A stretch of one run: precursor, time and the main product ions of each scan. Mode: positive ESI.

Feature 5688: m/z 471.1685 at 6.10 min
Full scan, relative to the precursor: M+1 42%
86.0997 7
104.1074 100
213.1273 5
214.0578 5
217.1179 5
236.9959 5
258.1169 5
259.1227 5
277.0290 5
280.1064 5
296.0846 7
412.1005 12
428.1620 9
471.1709 14

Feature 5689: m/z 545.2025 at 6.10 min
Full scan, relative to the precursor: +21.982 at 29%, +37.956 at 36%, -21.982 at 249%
86.0997 15
104.1089 72
221.0306 7
237.0068 11
258.1079 7
280.1064 40
296.0701 64
310.1304 7
361.2354 7
427.0490 100
486.1257 89
537.2083 31
538.2153 11
545.2053 25

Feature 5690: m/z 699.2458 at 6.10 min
104.1074 21
221.0285 12
258.1079 8
280.0993 100
296.0846 16
427.0490 16
442.0864 8
450.0709 16
486.1257 23
494.1061 8
505.2961 8
531.1537 8
537.2083 25
539.1710 8

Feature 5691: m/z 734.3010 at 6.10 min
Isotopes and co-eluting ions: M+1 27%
104.1103 8
221.0243 2
280.1017 44
361.2327 2
477.1813 20
537.2148 100
545.1823 3
734.2997 29

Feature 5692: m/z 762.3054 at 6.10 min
104.1117 5
137.8426 3
150.8576 3
190.2364 3
221.0306 3
248.0720 3
280.1064 45
296.0749 5
372.7363 5
477.1966 26
505.1982 13
535.5158 5
537.2213 100
734.3111 37

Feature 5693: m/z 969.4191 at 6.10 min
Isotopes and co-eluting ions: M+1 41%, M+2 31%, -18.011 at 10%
104.1074 4
108.1042 2
136.9859 2
162.1554 2
195.0523 2
248.0676 2
477.2028 4
505.1982 4
537.2115 6
712.3178 9
735.2482 6
791.8939 4
794.3200 100
947.3976 4

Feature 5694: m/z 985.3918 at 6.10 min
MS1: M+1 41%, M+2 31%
104.1089 5
201.9185 1
369.6902 3
459.2886 3
459.4061 3
707.1772 3
728.2760 10
735.2330 3
751.2249 8
794.3081 16
810.2864 5
897.7617 3
969.4208 8
985.3917 100

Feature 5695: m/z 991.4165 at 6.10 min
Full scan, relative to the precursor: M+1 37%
104.1089 4
238.2980 2
280.0993 5
313.3288 2
448.9654 2
537.2148 8
728.2495 2
734.2959 37
736.5063 2
794.3240 87
802.3013 3
825.1840 2
985.4270 7
991.4139 100

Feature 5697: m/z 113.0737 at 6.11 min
40.0471 21
41.0413 25
42.0386 25
43.0570 50
44.0149 21
45.0191 21
45.9718 21
51.0562 21
56.0511 50
68.0564 25
69.0478 25
70.0687 100
84.0530 25
96.0490 25

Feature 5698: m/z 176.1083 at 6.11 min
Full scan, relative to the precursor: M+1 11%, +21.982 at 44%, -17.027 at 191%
70.0675 100
113.0742 12

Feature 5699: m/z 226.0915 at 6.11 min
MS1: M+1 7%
70.0675 100
71.0746 4
86.0985 18
98.9856 3
113.0757 16
114.0567 2
122.9872 4
124.0102 4
125.0044 7
166.0695 8
167.0181 8

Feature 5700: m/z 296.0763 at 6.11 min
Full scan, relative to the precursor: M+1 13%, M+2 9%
71.0722 2
86.0985 30
104.1090 100
237.0005 6
296.0800 2

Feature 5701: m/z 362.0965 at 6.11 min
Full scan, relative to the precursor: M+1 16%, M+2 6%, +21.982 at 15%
60.0814 9
71.0746 13
86.0998 100
104.1090 27
125.0028 25
166.0659 30
179.0247 16
184.0805 31
228.9801 12
266.1032 29
266.9980 32
285.0109 50
344.0824 54
362.0964 41

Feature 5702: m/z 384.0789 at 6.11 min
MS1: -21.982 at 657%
71.0746 3
86.0985 29
104.1104 12
125.0028 4
166.0695 5
184.0767 5
265.1183 4
266.1078 5
267.0003 4
285.0157 6
325.0035 100
344.0928 12
362.0937 9
384.0790 4

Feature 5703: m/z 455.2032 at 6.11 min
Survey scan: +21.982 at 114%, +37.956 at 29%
86.0998 3
104.1104 29
221.0266 39
280.1020 100

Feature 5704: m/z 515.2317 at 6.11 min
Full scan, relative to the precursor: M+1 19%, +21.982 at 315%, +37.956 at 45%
104.1104 26
258.1195 100

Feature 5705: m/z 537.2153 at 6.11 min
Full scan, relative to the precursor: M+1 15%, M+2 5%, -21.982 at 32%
104.1104 10
221.0266 8
280.1043 100
537.2154 3

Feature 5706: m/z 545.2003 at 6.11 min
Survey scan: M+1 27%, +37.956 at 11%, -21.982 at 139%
104.1075 9
221.0245 8
280.1020 100
427.0494 5
486.1293 6
537.2154 4
545.1927 2

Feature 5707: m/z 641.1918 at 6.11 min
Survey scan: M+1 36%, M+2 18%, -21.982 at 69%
80.0824 2
96.0477 2
104.1075 14
258.1150 7
280.1020 24
281.1049 5
324.9985 12
369.2043 5
383.0799 5
384.0790 100
427.0552 7
486.1200 12
545.2026 42
605.1877 5

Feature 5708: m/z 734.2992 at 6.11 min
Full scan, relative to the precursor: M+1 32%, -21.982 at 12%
104.1090 15
221.0204 4
280.1020 45
361.2171 3
456.0840 2
477.1818 19
537.2154 100
545.1895 5
734.3043 47

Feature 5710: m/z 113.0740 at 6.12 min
41.0404 28
42.0340 9
43.0192 9
44.0167 9
48.0569 8
50.9649 8
53.0403 9
68.0553 9
69.0361 9
70.0652 100
80.0547 18
81.0600 9
96.0600 9
108.8801 9

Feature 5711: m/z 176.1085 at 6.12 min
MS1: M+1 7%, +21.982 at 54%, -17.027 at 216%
70.0675 100
113.0742 12

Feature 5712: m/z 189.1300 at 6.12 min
70.0675 100
84.0827 24
113.0742 17

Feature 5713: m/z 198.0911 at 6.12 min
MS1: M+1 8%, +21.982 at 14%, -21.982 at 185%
40.9702 4
54.9851 4
71.9541 4
83.0459 4
84.0839 13
85.0286 9
92.0478 4
95.0627 4
96.9990 4
98.9772 100
110.9769 13
138.0524 9
153.0649 68
180.0736 9

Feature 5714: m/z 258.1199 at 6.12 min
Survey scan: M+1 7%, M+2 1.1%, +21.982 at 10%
60.0825 7
86.0998 22
98.9870 2
104.1104 100
125.0044 35
166.0695 6
184.0805 11

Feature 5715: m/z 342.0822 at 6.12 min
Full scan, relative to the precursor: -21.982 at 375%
60.0825 8
86.0985 28
98.9884 2
104.1104 100
125.0044 39
166.0659 7
184.0805 16

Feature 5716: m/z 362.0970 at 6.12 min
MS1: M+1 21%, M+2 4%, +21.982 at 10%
60.0814 13
71.0746 16
86.0998 100
104.1104 35
125.0012 25
166.0659 39
179.0228 17
184.0805 31
228.9865 17
266.1078 31
266.9980 45
285.0109 54
344.0850 60
362.0990 41

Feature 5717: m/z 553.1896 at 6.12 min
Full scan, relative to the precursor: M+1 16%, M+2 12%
86.0985 5
104.1118 17
237.0005 7
296.0752 100
344.0824 3
362.0964 4

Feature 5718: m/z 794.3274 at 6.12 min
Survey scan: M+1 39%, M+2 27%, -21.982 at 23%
104.1133 7
159.1346 2
175.0753 2
185.1919 2
237.0005 7
272.1389 7
280.1043 13
296.0776 64
334.6562 4
537.2186 89
619.1449 4
648.2233 4
734.3081 4
794.3328 100

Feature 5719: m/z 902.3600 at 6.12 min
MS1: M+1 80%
40.0009 11
104.1090 22
118.9653 11
146.8746 11
178.8254 11
207.2152 11
232.7554 11
280.1067 22
395.1945 22
537.2219 97
643.2985 22
645.2462 22
705.2733 56
794.3406 100

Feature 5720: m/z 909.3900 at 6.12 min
80.8691 6
104.1133 6
120.8690 6
122.0414 6
429.8041 12
477.1787 12
652.2621 12
705.2471 12
712.2923 12
734.2814 100
821.2816 12
902.3457 12
902.5356 12
909.3884 34

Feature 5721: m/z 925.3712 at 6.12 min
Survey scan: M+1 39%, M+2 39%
104.1118 8
164.1805 8
217.1844 8
219.1169 8
227.7886 8
241.0811 8
296.9052 16
585.8083 16
632.5964 16
647.1610 24
728.2957 16
734.3157 16
750.2437 44
925.3804 100

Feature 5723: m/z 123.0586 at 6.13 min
40.0213 9
41.0269 33
42.0367 100
43.0321 4
51.0210 4
53.0413 9
60.0421 4
77.0406 4
78.0343 41
79.0469 4
80.0509 99
82.0550 13
96.0476 9
106.0393 4

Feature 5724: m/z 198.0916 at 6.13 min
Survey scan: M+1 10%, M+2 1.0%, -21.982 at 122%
54.9861 8
71.9492 8
78.0368 8
80.0383 8
80.8716 8
81.0448 8
84.0105 8
93.0712 15
98.9771 87
99.8599 8
119.1109 8
119.9960 8
138.0540 15
153.0682 100

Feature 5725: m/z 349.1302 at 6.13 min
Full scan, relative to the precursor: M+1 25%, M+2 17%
76.0226 16
84.0452 45
130.0525 52
142.0354 76
147.0875 9
153.0717 11
162.0249 14
170.0300 35
171.0817 100
179.0584 9
199.0552 11
227.0551 12
229.0799 11
245.0621 24

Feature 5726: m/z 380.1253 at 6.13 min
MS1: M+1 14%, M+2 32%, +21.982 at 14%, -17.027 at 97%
76.0214 82
84.0465 37
130.0509 46
131.0529 18
142.0354 23
144.0169 14
148.0469 96
162.0266 46
171.0835 23
176.0417 27
179.0547 28
233.0641 100
234.0950 23
245.0687 18

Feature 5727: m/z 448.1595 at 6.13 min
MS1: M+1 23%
74.0638 2
84.0517 2
86.0971 3
104.1103 34
148.0469 3
162.0302 2
198.9838 2
221.0265 45
233.0619 2
239.1276 2
268.9095 2
280.0995 100
297.1545 2

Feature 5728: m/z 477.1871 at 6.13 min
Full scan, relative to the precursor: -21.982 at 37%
104.1118 23
220.0748 2
221.0265 39
280.1042 100

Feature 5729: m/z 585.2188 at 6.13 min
86.0997 4
104.1075 14
145.0188 4
188.7951 4
191.0437 7
220.0727 18
221.0244 20
280.1018 100
300.9019 7
388.1299 18
417.1630 11
450.0651 7
467.0163 7
585.2196 7

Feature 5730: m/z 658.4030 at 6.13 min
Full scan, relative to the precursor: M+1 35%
72.0828 4
147.1113 3
244.1741 17
258.1148 6
274.1385 3
280.0971 3
302.1490 4
357.2613 4
388.1299 4
415.2392 5
456.3389 3
585.2706 3
656.3814 3
658.3957 100

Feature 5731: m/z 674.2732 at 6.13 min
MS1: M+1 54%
102.0656 3
104.1075 13
153.8813 3
200.0478 3
213.1274 3
221.0286 6
244.1829 10
280.1018 100
296.0750 6
302.1490 10
417.2577 6
477.1938 64
658.4101 39
674.2814 13

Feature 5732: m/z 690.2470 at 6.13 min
86.0971 9
104.1075 17
183.8650 9
221.0223 9
252.0791 9
258.1216 17
278.2632 9
280.1018 54
296.0823 100
297.3145 9
337.2034 9
477.1846 35
493.1540 35
674.3690 17

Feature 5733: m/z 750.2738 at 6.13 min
104.1089 67
136.9350 33
157.8271 33
168.0238 33
178.1456 33
198.0393 33
204.2378 33
216.1252 33
280.0948 67
296.0702 100
493.1383 67
537.2281 67
553.1954 100
690.4044 67

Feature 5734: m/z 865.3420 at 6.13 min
93.0807 9
104.1118 9
137.8938 9
196.9215 9
198.0927 18
220.0748 9
280.1042 18
493.1571 18
556.2009 18
587.1318 37
668.2552 27
690.2419 27
750.3087 18
865.3335 100

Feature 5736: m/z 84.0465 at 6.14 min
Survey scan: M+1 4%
41.0404 48
42.0367 100
43.0560 19
44.0111 10
44.9682 8
50.0211 8
50.8946 8
51.9690 8
52.9339 8
55.0236 10
56.0511 67
60.9011 8
78.9382 10
84.0491 60

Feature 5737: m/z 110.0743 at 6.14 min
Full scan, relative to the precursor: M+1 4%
42.0322 4
45.0644 4
49.0587 6
54.0336 9
56.0500 100
65.0403 4
66.0346 24
67.0434 4
69.0501 6
81.0473 17
82.0550 36
83.0638 73
93.0455 66
110.0741 9

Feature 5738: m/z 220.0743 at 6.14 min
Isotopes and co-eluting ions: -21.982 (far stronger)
54.0357 33
56.0521 100
62.9749 33
66.0346 33
70.0687 33
73.0213 33
83.0600 33
84.0478 33
87.9773 100
93.0522 33
101.0261 67
156.0752 67
177.0631 67
203.0505 67

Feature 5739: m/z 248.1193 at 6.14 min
46.9440 21
55.0070 11
57.0328 11
58.0701 11
59.0736 11
60.0857 21
69.0373 11
70.0616 11
85.0299 100
86.0971 32
88.9819 11
93.1200 11
97.8604 11
144.1047 32

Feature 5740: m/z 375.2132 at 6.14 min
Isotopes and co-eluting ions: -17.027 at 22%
70.0675 58
104.1103 58
115.0915 38
133.0992 38
144.1198 38
165.7924 38
169.0693 38
172.1145 38
183.0712 38
189.1409 38
215.1181 58
220.0727 38
224.0748 38
375.2124 100

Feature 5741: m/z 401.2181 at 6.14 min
60.0803 20
70.0687 100
101.1250 20
104.1146 20
115.0870 20
127.0600 20
129.1054 20
130.0541 20
130.9950 20
155.0848 80
169.1406 60
286.1626 40
326.7183 40
401.2210 60

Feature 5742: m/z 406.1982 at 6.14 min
60.0487 40
70.0699 20
72.0232 20
84.0246 20
116.0706 100
118.8840 20
126.0561 100
138.0622 40
144.0777 40
186.0899 40
203.1146 60
204.0932 60
266.1076 40
314.0458 40

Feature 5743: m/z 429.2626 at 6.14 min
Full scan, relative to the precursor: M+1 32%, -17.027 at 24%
70.0675 13
115.0870 9
116.0706 21
130.0541 17
136.0664 9
269.1331 9
274.1059 9
314.1927 9
325.0565 9
332.2078 21
337.0692 9
342.1818 13
368.0762 13
429.2650 100

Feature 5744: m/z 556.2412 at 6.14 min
104.1075 14
108.1276 14
125.1017 14
143.1026 14
144.8192 14
145.9715 14
191.0534 14
198.1125 14
342.1714 27
359.0965 41
410.0719 27
427.1886 68
429.2650 41
556.2440 100

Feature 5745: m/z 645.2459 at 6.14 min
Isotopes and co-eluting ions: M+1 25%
73.9949 9
104.1089 35
128.0680 9
152.1048 9
166.1636 9
167.0361 9
180.0886 9
197.7961 9
221.0244 9
235.2382 9
280.1018 100
433.2224 18
448.1709 93
477.1968 18

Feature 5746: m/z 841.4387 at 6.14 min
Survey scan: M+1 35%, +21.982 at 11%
98.0273 1
136.0763 1
148.0777 1
159.8995 1
164.0724 1
169.0437 1
185.0943 1
234.8741 1
280.0995 1
448.1322 1
645.2350 1
739.4731 1
838.8087 1
841.4443 100

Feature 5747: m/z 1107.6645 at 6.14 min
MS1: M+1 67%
51.9548 3
65.9730 3
73.0633 3
146.0598 3
184.1700 3
202.1943 3
204.1776 3
213.1787 3
365.1136 5
419.9462 5
497.8088 5
841.4524 50
893.4553 5
1107.6743 100

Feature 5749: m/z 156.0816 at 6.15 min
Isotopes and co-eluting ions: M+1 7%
56.0510 8
66.0357 2
68.0506 4
81.0473 9
82.0550 18
83.0637 68
93.0481 38
95.0639 10
110.0755 100

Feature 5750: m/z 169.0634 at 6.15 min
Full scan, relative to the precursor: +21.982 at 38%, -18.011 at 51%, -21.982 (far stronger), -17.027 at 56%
56.0500 18
66.0369 2
68.0506 5
69.0466 2
79.0568 4
81.0460 10
82.0550 17
83.0612 54
93.0468 47
95.0639 6
96.0475 9
110.0740 100
134.0623 33
152.0717 5

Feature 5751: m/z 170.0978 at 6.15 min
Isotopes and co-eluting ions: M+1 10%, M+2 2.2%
42.0330 2
56.0510 9
67.0422 2
68.0506 7
81.0460 11
83.0625 53
93.0440 2
95.0625 6
96.0709 34
97.0778 19
107.0619 4
109.0795 23
124.0898 100
125.0733 2

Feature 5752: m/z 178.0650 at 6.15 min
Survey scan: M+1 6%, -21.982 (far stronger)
53.0392 5
56.0510 8
68.0517 8
70.0663 100
71.0733 13
72.0732 10
74.0263 17
76.0299 8
78.0367 5
83.0625 17
96.0709 16
114.0580 8
124.0930 21
133.0408 10

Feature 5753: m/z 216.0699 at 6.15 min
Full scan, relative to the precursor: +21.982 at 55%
44.0503 100
62.0636 2
98.9868 6

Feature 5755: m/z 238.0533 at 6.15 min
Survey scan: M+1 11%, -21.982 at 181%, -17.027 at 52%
40.9621 4
46.0709 2
57.0752 2
70.0651 11
81.9570 4
115.0402 11
125.0796 4
126.0623 7
145.9969 4
155.1670 4
159.9954 4
166.0947 4
176.9975 11
195.0111 100

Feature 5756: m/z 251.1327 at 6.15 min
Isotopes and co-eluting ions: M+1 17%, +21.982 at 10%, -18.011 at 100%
59.0466 9
68.0506 18
70.0639 9
72.0840 13
76.0238 13
84.0452 100
85.0298 13
115.0387 13
130.0524 40
188.0947 13
195.0111 22
196.9707 22
216.0899 13
223.9843 58

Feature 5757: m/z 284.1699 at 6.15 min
60.0813 14
69.0419 9
70.0675 82
84.0490 9
86.0984 100
100.0256 9
101.0444 14
104.1088 9
125.0026 50
166.0693 46
184.0765 23
187.1111 18
207.0349 14
266.1006 23

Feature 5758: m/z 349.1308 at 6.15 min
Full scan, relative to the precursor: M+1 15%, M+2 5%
76.0226 6
84.0465 55
116.0266 6
126.0623 6
130.0524 59
142.0353 97
144.0185 6
153.0734 11
162.0266 9
170.0317 61
171.0853 100
199.0630 9
227.0592 18
245.0729 17

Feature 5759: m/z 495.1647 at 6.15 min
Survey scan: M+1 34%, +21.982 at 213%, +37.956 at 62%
104.1103 12
130.0556 3
221.0263 23
245.0575 3
280.1040 100

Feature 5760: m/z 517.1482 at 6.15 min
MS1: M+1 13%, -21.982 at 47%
104.1103 16
221.0263 14
260.0328 3
280.1017 100
517.1482 7

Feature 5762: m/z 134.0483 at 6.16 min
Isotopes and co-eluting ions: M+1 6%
43.0191 26
46.0298 16
47.8972 5
53.0024 5
56.0395 5
64.9315 11
70.0310 26
71.0176 5
73.0465 5
74.0251 100
75.0284 5
77.9871 5
88.0405 11
102.9035 11

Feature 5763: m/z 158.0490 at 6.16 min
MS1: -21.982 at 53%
43.0182 89
60.0454 68
70.0286 89
71.0129 31
82.0537 31
83.0637 52
84.0658 42
88.0418 56
93.0522 31
98.0272 42
99.0106 73
110.0769 100
111.0774 42
112.0780 42

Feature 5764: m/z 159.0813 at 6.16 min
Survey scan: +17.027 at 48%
43.0542 4
68.0506 2
70.0675 100
86.0606 2
113.0755 6

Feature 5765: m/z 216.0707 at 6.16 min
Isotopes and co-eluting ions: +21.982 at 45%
44.0512 100
98.9854 4

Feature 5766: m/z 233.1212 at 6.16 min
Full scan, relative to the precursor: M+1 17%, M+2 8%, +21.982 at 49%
44.0503 14
55.0528 9
56.0479 3
57.0593 5
62.0603 7
70.0298 3
72.0828 100
74.0263 3
80.9777 3
88.0444 5
98.9854 19
100.0425 3
134.0509 3
190.1685 3

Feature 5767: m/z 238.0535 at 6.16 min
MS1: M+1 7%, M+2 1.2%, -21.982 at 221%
72.0816 3
115.0402 14
120.9677 2
146.0037 2
176.9975 8
195.0091 100

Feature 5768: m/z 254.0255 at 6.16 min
70.0663 26
74.0311 9
82.0333 9
83.9821 9
87.0280 9
98.0801 9
99.9722 9
118.9237 26
136.9333 100
148.0092 17
161.9639 43
179.9810 17
192.9578 26
195.0130 34

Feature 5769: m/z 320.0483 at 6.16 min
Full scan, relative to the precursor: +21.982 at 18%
44.0512 100
57.9855 6
76.0226 8
84.0516 6
88.0233 8
114.0535 8
118.9237 6
136.9333 6
142.0554 6
156.0699 8
159.1167 6
202.9643 11
240.9848 8
258.9937 21

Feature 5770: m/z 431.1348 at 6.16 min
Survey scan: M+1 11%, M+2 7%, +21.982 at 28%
44.0493 33
62.0614 36
173.0245 3
198.0570 34
216.0713 100

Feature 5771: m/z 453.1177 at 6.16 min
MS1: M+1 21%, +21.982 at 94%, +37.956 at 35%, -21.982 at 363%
176.9975 18
195.0091 83
198.0590 6
216.0692 10
238.0529 100
349.0135 3

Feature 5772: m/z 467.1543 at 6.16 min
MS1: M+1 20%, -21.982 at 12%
51.9659 1
84.0478 1
92.1191 1
104.0544 1
129.1053 1
177.0032 3
182.9399 2
195.0091 15
203.0564 3
220.0413 2
238.0550 19
287.0856 7
335.1032 4
467.1588 100

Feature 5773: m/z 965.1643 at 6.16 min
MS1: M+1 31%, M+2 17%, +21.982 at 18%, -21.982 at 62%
467.1618 4
497.0907 1
566.9308 2
627.9772 1
728.0976 1
750.0965 7
904.1185 5
965.1634 100

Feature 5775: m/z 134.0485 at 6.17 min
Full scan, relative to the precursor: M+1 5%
40.0640 8
43.0210 27
44.0522 9
46.0299 18
47.0336 18
64.9293 27
70.0299 45
74.0252 100
75.0297 18
80.8741 9
83.8663 9
87.9035 9
88.0446 18
105.9511 9

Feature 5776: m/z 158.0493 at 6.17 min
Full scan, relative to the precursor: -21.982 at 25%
43.0183 100
53.0045 11
60.0465 32
70.0323 57
71.0142 27
74.0276 19
83.0600 45
84.0814 11
88.0406 63
93.0496 15
98.0245 11
99.0107 61
110.0727 52
112.0781 33

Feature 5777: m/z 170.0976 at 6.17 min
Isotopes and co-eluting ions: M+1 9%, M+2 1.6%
56.0511 12
68.0518 9
81.0461 14
83.0626 74
93.0442 2
95.0654 8
96.0725 39
97.0779 16
109.0797 16
124.0916 100
125.0704 5

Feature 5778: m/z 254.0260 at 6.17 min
68.0507 7
70.0652 15
83.0626 22
88.0406 15
95.0627 15
96.0697 64
97.0779 22
109.0826 15
118.9208 30
124.0916 63
136.9351 100
161.9660 77
175.0549 15
192.9600 30

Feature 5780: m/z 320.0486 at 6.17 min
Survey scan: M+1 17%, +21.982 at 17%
44.0503 100
76.0215 5
88.0248 5
114.0567 5
116.0767 5
120.0700 5
126.0830 5
130.1023 5
158.1063 5
219.0254 23
223.9509 5
240.9786 10
258.9918 15
260.0287 5

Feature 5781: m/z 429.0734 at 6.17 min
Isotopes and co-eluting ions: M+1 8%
70.0664 12
116.0767 16
136.9335 12
170.0210 68
192.9639 12
197.9881 12
210.9767 40
254.0176 16
267.9956 35
314.1955 20
324.0264 43
342.1847 16
368.0226 82
386.0261 100

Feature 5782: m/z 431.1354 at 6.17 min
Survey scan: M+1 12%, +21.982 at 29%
44.0503 46
62.0615 29
173.0248 4
198.0592 35
216.0716 100

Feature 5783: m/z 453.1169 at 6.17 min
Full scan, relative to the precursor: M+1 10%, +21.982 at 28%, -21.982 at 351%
176.9978 17
195.0094 64
198.0592 3
216.0695 10
238.0532 100

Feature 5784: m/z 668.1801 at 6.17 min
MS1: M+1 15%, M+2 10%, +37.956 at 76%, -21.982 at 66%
176.9959 4
195.0114 14
216.0716 3
238.0554 100
392.0579 4
453.1087 22
475.0966 3

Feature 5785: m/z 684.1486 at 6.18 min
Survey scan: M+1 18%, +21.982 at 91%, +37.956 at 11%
216.0695 5
238.0554 9
254.0310 10
346.9665 4
364.9823 4
377.0361 2
408.0257 42
426.0307 7
429.0994 4
451.0797 2
453.1117 4
469.0872 100
623.0958 2
684.1527 11

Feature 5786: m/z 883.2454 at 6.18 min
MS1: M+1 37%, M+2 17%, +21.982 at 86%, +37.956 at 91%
238.0554 14
408.0286 3
453.1207 71
469.0903 9
607.1359 2
668.1722 100

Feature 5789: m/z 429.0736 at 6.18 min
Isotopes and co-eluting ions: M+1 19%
43.0183 5
70.0676 100
74.0252 51
88.0419 29
113.0727 20
170.0192 18
192.9620 5
210.9747 25
254.0176 7
268.0094 7
324.0238 13
350.0071 5
368.0253 29
386.0316 41

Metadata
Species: Homo sapiens
Instrument: ABI Sciex 6600 TripleTOF
Study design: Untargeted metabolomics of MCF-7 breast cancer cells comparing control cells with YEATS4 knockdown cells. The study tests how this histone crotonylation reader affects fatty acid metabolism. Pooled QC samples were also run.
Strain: MCF-7
Material: breast cancer cells
Genotype: YEATS8 knockdown
Sample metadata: sample source: MCF-7 cell
Data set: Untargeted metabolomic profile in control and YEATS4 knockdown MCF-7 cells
